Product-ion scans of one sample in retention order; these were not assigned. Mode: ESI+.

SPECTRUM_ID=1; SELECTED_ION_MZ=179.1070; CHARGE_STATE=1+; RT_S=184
"peak_mz","int"
"137.0965","100"
"179.1053","71"
"161.0958","17"
"95.0855","14"
"151.1117","10"
"121.1017","10"
"105.0334","10"
"136.0884","9"
"84.0810","8"
"121.0651","8"
"133.1012","7"
"105.0700","7"
"134.0965","6"
"119.0862","6"
"138.0913","6"
"123.0806","6"
"93.0698","6"
"91.0546","5"
"161.1335","5"
"73.0288","5"
END

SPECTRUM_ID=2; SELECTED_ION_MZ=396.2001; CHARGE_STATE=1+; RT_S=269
"peak_mz","int"
"301.1434","100"
"302.1462","13"
"301.1077","11"
"315.1584","6"
"259.0970","5"
"343.1543","5"
"368.2222","5"
"273.1141","4"
"177.0914","3"
"354.1681","3"
"185.0453","2"
END

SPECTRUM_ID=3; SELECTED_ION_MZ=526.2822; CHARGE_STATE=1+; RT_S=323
"peak_mz","int"
"421.2014","100"
"379.1549","27"
"422.2042","15"
"351.1596","7"
"271.1335","6"
"333.1494","5"
"350.1522","5"
"449.2332","4"
"213.0766","4"
"273.1118","4"
"380.1588","4"
"403.1917","3"
"139.1127","3"
"71.0498","3"
"107.9672","3"
"225.1257","2"
"160.9169","2"
"88.9493","2"
"69.0927","2"
END

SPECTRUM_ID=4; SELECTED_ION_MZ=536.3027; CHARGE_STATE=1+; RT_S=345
"peak_mz","int"
"257.0812","100"
"299.1275","17"
"177.0914","16"
"258.0849","7"
"299.0915","2"
"341.1395","2"
"300.1320","2"
END

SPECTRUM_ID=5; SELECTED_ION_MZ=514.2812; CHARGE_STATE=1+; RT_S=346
"peak_mz","int"
"193.0867","100"
"263.1284","56"
"219.1020","36"
"233.1177","35"
"191.0707","29"
"261.1123","7"
"194.0901","7"
"264.1312","6"
"399.2192","5"
"71.0495","3"
"234.1217","3"
"233.0952","2"
END

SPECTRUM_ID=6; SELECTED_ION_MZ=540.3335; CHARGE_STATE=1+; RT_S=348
"peak_mz","int"
"193.0867","100"
"425.1969","33"
"426.2022","20"
"259.1338","19"
"194.0900","18"
"413.1960","15"
"450.2883","8"
"514.9438","8"
"207.9210","7"
"253.0703","7"
"506.6743","7"
"123.1236","6"
END

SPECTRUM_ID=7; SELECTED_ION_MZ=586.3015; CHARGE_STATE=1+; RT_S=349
"peak_mz","int"
"413.1965","100"
"139.0756","19"
"357.1708","16"
"414.1981","15"
"425.1956","9"
"383.1852","7"
"412.1880","5"
"165.0905","4"
"453.1890","4"
"111.0804","4"
"343.2572","4"
"412.9802","4"
"294.0980","4"
"357.2434","3"
"262.8014","3"
"109.0398","3"
"76.1088","3"
"101.0602","3"
"87.1084","3"
"137.0596","3"
END

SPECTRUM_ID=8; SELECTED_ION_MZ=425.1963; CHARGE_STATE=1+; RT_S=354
"peak_mz","int"
"235.0970","100"
"383.1477","56"
"382.1410","30"
"236.1000","26"
"384.1503","19"
"205.0864","15"
"365.1385","10"
"425.1967","8"
"341.1392","7"
"366.1432","7"
"341.1006","7"
"383.1866","5"
"355.1559","4"
"368.1260","4"
"107.9671","4"
"380.1284","4"
"340.0939","3"
"342.1419","3"
"361.1792","3"
"369.1265","3"
"206.0902","3"
"379.1908","3"
END

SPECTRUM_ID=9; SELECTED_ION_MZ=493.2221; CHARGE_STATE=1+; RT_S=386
"peak_mz","int"
"423.1804","100"
"422.1728","26"
"424.1846","17"
"395.1479","10"
"381.1344","8"
"380.1259","6"
"394.1393","4"
"71.0495","4"
"405.1715","4"
"379.1171","4"
"407.1470","3"
"408.1570","3"
"97.0650","3"
"325.1811","2"
"396.1551","2"
"415.2652","2"
"163.0753","2"
END

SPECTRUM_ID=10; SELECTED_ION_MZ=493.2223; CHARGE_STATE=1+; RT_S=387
"peak_mz","int"
"423.1802","100"
"424.1841","44"
"422.1725","23"
"395.1471","12"
"394.1388","7"
"381.1328","5"
"425.1861","5"
"396.1526","4"
"407.1487","3"
"163.0756","3"
"380.1237","3"
"382.1374","3"
"405.1688","3"
"71.0496","3"
"408.1581","3"
END

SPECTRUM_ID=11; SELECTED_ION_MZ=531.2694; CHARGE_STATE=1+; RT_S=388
"peak_mz","int"
"324.1960","100"
"381.1638","18"
"325.1996","12"
"282.1494","5"
"531.2641","4"
"339.1168","3"
"203.0328","3"
"340.4160","2"
"382.1680","2"
END

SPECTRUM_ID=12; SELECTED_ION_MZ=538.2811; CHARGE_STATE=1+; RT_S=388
"peak_mz","int"
"423.1802","100"
"424.1839","46"
"422.1721","23"
"425.1870","4"
"395.1480","3"
"394.1405","3"
"381.1336","2"
END

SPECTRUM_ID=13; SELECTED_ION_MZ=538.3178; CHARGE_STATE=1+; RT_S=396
"peak_mz","int"
"311.1645","100"
"325.1799","65"
"255.1390","39"
"283.1355","25"
"312.1678","14"
"313.1810","12"
"271.1333","10"
"227.1436","10"
"326.1815","9"
"271.1692","9"
"311.1983","8"
"213.0915","7"
"85.0650","6"
"269.1181","6"
"256.1423","6"
"297.1866","6"
"165.0904","5"
"431.8413","5"
"283.1632","5"
"535.1476","5"
"273.1117","5"
"65.9859","5"
END

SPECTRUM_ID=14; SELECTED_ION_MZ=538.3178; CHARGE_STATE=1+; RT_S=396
"peak_mz","int"
"311.1644","100"
"325.1804","74"
"255.1380","49"
"312.1678","37"
"326.1843","32"
"283.1336","25"
"271.1334","16"
"213.0912","16"
"256.1420","15"
"227.1437","13"
"284.1370","12"
"57.0704","12"
"297.1858","11"
"313.1755","9"
"269.1171","9"
"181.0862","9"
"169.0863","8"
"314.1888","8"
"270.1206","8"
"355.1515","7"
"440.1792","5"
"95.0850","5"
END

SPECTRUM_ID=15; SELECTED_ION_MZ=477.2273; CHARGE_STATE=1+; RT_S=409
"peak_mz","int"
"477.2269","100"
"449.1960","19"
"97.0651","13"
"435.1779","11"
"326.1531","8"
"462.1989","8"
"95.0853","7"
"165.0926","7"
"176.2295","7"
"299.1268","7"
"109.1012","6"
"166.1011","6"
END

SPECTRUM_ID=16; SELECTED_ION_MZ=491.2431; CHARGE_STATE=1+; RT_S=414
"peak_mz","int"
"464.2165","100"
"451.1772","87"
"474.2378","83"
"421.1624","69"
"449.1929","62"
"407.1118","55"
"450.1767","52"
"477.2225","43"
"434.1671","41"
"465.2130","40"
"422.1664","38"
"221.1131","32"
"67.0545","31"
"111.0805","31"
"107.9670","30"
"153.0208","30"
"97.0653","30"
"113.0224","28"
"59.0495","27"
END

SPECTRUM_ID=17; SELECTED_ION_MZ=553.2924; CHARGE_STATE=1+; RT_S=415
"peak_mz","int"
"259.1332","100"
"386.1603","60"
"513.2262","26"
"233.1536","25"
"177.0914","14"
"326.1383","12"
"217.1222","11"
"260.1361","11"
"387.1609","8"
"344.1506","7"
"344.1121","7"
"232.1462","6"
"217.0864","5"
"176.0710","4"
"193.0869","3"
"302.1029","3"
"231.1013","3"
"231.1380","3"
"285.1127","3"
"369.1577","2"
"191.1062","2"
"344.0354","2"
END

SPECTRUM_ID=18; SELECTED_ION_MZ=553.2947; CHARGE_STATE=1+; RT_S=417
"peak_mz","int"
"513.2257","100"
"287.1281","65"
"259.1328","24"
"288.1314","19"
"386.1613","14"
"233.1546","7"
"491.2429","6"
"492.2474","5"
"513.3029","5"
"177.0912","3"
"97.0649","3"
"177.0380","2"
"245.0820","2"
"378.9970","2"
"79.1027","2"
END

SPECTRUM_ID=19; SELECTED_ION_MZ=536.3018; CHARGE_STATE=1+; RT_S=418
"peak_mz","int"
"491.2432","100"
"492.2462","58"
"463.2105","14"
"493.2529","8"
"464.2134","8"
"451.2537","6"
END

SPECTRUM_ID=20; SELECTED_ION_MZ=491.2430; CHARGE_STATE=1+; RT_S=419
"peak_mz","int"
"464.2148","100"
"477.2254","35"
"474.2331","23"
"465.2158","20"
"281.2466","13"
"110.8673","11"
"93.0762","10"
END

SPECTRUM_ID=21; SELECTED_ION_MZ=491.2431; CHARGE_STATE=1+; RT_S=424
"peak_mz","int"
"491.2430","100"
"463.2076","40"
"476.2193","17"
"479.7901","8"
"261.9321","8"
"381.9059","8"
"450.1996","7"
"235.2138","7"
"57.0178","5"
END

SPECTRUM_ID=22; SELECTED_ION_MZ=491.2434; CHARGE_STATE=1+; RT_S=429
"peak_mz","int"
"491.2434","100"
"463.2122","19"
"327.1597","16"
"476.2218","16"
"99.0442","11"
"97.0649","9"
"123.0807","9"
"173.0952","7"
"133.8392","7"
"423.2026","6"
"388.6758","6"
"196.0071","6"
END

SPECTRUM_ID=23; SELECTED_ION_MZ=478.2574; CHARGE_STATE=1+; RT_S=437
"peak_mz","int"
"478.2583","100"
"449.2185","96"
"462.2317","33"
"459.2446","24"
"450.2180","20"
"448.2183","16"
"434.1955","11"
"434.2419","10"
"463.2350","9"
"431.2490","9"
"460.2492","8"
"436.2176","7"
"435.2066","7"
"416.1894","6"
"417.1985","5"
"392.1554","5"
"194.0530","5"
"193.0508","5"
"326.1827","5"
"433.1910","4"
"393.1605","4"
"421.2266","4"
END

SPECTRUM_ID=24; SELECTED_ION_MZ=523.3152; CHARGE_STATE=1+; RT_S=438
"peak_mz","int"
"477.2550","100"
"478.2588","33"
"476.2513","13"
"449.2185","11"
"448.2197","3"
"450.2247","3"
"462.2326","3"
"299.1656","3"
END

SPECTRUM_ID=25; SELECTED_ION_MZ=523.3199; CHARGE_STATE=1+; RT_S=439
"peak_mz","int"
"477.2556","100"
"478.2594","35"
"476.2519","12"
"449.2182","9"
"459.2403","3"
"107.9667","3"
"123.0804","2"
"462.2277","2"
END

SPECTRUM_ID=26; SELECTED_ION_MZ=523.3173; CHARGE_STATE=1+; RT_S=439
"peak_mz","int"
"477.2562","100"
"478.2594","29"
"476.2527","15"
"449.2216","9"
"479.2493","3"
"462.2299","3"
"450.2264","2"
"459.2444","2"
END

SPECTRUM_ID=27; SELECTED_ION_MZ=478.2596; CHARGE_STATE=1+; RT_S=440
"peak_mz","int"
"449.2244","100"
"478.2555","83"
"462.2280","31"
"459.2440","20"
"193.0502","14"
"95.0855","13"
"354.1404","13"
"95.8973","11"
END

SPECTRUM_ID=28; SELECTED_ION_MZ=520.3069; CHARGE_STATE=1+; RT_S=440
"peak_mz","int"
"476.2520","100"
"477.2581","35"
"448.2215","11"
"475.2504","8"
"478.2437","3"
"204.9617","3"
"125.8586","2"
"160.0029","2"
"71.0860","2"
END

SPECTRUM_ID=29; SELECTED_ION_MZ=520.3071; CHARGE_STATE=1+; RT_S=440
"peak_mz","int"
"476.2515","100"
"477.2395","55"
"448.2186","12"
"478.2334","12"
"475.2474","8"
"449.1935","5"
"140.8549","4"
"122.1218","4"
END

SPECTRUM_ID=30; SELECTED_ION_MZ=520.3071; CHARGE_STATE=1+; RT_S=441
"peak_mz","int"
"475.2480","100"
"476.2522","61"
"477.2355","14"
"382.9578","9"
"71.9063","7"
"238.9653","7"
END

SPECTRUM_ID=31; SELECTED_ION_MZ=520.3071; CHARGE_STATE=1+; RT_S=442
"peak_mz","int"
"477.2260","100"
"478.2303","61"
"449.1974","10"
"299.1651","6"
"123.0807","5"
"478.2951","5"
"459.2177","5"
"479.2333","4"
"313.1790","4"
"260.0581","3"
"183.9697","3"
"113.9254","3"
"183.1733","3"
"239.0527","3"
"238.9543","3"
"59.0499","3"
END

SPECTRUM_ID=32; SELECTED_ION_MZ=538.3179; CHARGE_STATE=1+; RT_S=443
"peak_mz","int"
"177.0914","100"
"287.1646","40"
"299.1648","38"
"301.1431","24"
"243.1017","16"
"273.1132","10"
"178.0952","8"
"344.1624","5"
"300.1689","5"
"301.1075","5"
"135.0445","4"
"149.0963","4"
"475.2500","4"
"315.1596","3"
"288.1683","3"
"302.1178","3"
"259.1330","3"
"244.1049","2"
"191.1058","2"
"165.0907","2"
"282.1623","2"
"241.1223","2"
END

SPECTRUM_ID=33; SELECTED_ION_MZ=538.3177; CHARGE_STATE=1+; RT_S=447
"peak_mz","int"
"177.0914","100"
"299.1642","32"
"301.1438","19"
"178.0948","18"
"287.1639","15"
"243.1020","11"
"300.1670","11"
"273.1126","9"
"288.1677","7"
"282.1613","5"
"302.1470","5"
"135.0443","5"
"244.1048","3"
"301.1080","3"
"315.1589","3"
"302.1167","2"
"283.2645","2"
"344.1610","2"
"89.0601","2"
END

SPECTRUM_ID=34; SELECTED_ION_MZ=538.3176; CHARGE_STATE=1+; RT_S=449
"peak_mz","int"
"273.1123","100"
"287.1644","80"
"302.1147","21"
"177.0909","13"
"274.1150","12"
"301.1441","11"
"315.1605","11"
"245.1180","9"
"301.1074","8"
"288.1680","8"
"283.2636","5"
"299.1646","4"
"71.0495","4"
"450.8330","2"
END

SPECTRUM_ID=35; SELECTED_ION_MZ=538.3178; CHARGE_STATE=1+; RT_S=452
"peak_mz","int"
"287.1644","100"
"273.1125","56"
"302.1149","37"
"288.1679","35"
"177.0914","19"
"301.1075","15"
"274.1158","12"
"315.1595","11"
"303.1182","8"
"299.1642","5"
"257.1176","4"
"83.0493","4"
"245.1168","3"
"300.1689","3"
"316.1627","3"
"271.1314","3"
"178.0947","3"
"241.1228","3"
"231.1376","2"
"283.0960","2"
END

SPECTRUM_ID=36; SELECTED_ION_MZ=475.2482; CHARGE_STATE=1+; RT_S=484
"peak_mz","int"
"475.2484","100"
"347.1776","64"
"447.2136","38"
"291.1152","18"
"457.2404","10"
"460.2245","8"
"417.1710","6"
"283.0958","6"
"429.2474","5"
"247.1655","4"
"283.6978","4"
"284.1051","4"
"123.0419","4"
"52.0700","3"
END

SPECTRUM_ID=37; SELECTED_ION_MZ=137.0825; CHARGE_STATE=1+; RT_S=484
"peak_mz","int"
"96.0557","100"
"137.0826","58"
"55.0422","27"
"56.0501","24"
"95.0606","23"
"55.0296","23"
"109.0762","22"
"110.0714","20"
"83.0606","17"
"69.0452","15"
"97.0762","10"
"68.0500","9"
"97.0640","8"
"80.0498","8"
"121.0765","7"
"120.0560","6"
"81.0451","6"
"95.0856","6"
END

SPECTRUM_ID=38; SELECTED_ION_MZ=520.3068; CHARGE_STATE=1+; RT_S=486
"peak_mz","int"
"476.2514","100"
"477.2545","36"
"448.2183","12"
"475.2474","7"
"476.1820","5"
"449.2251","4"
"326.1509","4"
"97.0649","3"
"95.0857","3"
"404.4689","2"
"141.0911","2"
"202.2397","2"
END

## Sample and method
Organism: Homo sapiens
Acquired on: Q Exactive
Study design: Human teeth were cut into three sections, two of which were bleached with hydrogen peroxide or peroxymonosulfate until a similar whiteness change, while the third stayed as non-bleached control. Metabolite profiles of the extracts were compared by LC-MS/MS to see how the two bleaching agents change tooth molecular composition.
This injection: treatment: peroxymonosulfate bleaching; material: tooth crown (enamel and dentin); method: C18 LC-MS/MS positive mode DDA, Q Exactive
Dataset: phase 3 300 human teeth samples
